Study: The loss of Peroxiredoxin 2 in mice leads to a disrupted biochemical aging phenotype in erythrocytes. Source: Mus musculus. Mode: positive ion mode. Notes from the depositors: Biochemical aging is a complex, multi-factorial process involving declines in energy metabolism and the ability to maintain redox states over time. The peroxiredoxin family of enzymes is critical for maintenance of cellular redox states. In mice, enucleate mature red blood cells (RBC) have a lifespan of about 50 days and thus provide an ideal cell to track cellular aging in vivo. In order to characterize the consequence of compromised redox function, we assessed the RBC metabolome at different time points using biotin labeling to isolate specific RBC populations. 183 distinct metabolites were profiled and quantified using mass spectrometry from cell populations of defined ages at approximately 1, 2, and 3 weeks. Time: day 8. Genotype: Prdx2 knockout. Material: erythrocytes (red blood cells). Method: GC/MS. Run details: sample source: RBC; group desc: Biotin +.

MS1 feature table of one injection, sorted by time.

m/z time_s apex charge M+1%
193.1 750 6.3e4 - -
72.0 751 8.8e4 - -
341.2 752 7.3e4 - -
299.2 752 1.1e5 - -
95.8 753 6.9e4 - -
298.9 753 1.1e5 - -
67.2 754 8.8e4 - -
95.2 754 6.7e4 - -
83.1 754 6.6e4 - -
72.6 754 2.1e5 - -
69.2 754 9.7e4 - -
57.1 754 9.2e4 - -
56.1 754 8.0e4 - -
206.2 755 1.0e5 - -
96.2 755 9.3e4 - -
91.0 755 2.1e5 - -
77.1 755 1.7e5 - -
133.0 755 1.2e5 - -
92.1 755 1.1e5 - -
119.1 755 1.0e5 - -
120.0 755 9.5e4 - -
148.1 755 9.2e4 - -
150.2 755 8.8e4 - -
71.1 755 8.6e4 - -
94.1 755 6.6e4 - -
116.2 755 5.8e4 - -
80.1 755 2.4e5 - -
117.1 755 2.1e5 - -
91.2 755 2.0e5 - -
72.2 755 2.0e5 - -
129.2 755 1.6e5 - -
81.1 755 1.3e5 - -
107.2 755 1.2e5 - -
78.1 755 1.0e5 - -
105.2 755 9.8e4 - -
131.0 755 9.8e4 - -
106.1 755 9.5e4 - -
54.5 755 8.8e4 - -
149.2 755 7.8e4 - -
66.0 755 6.9e4 - -
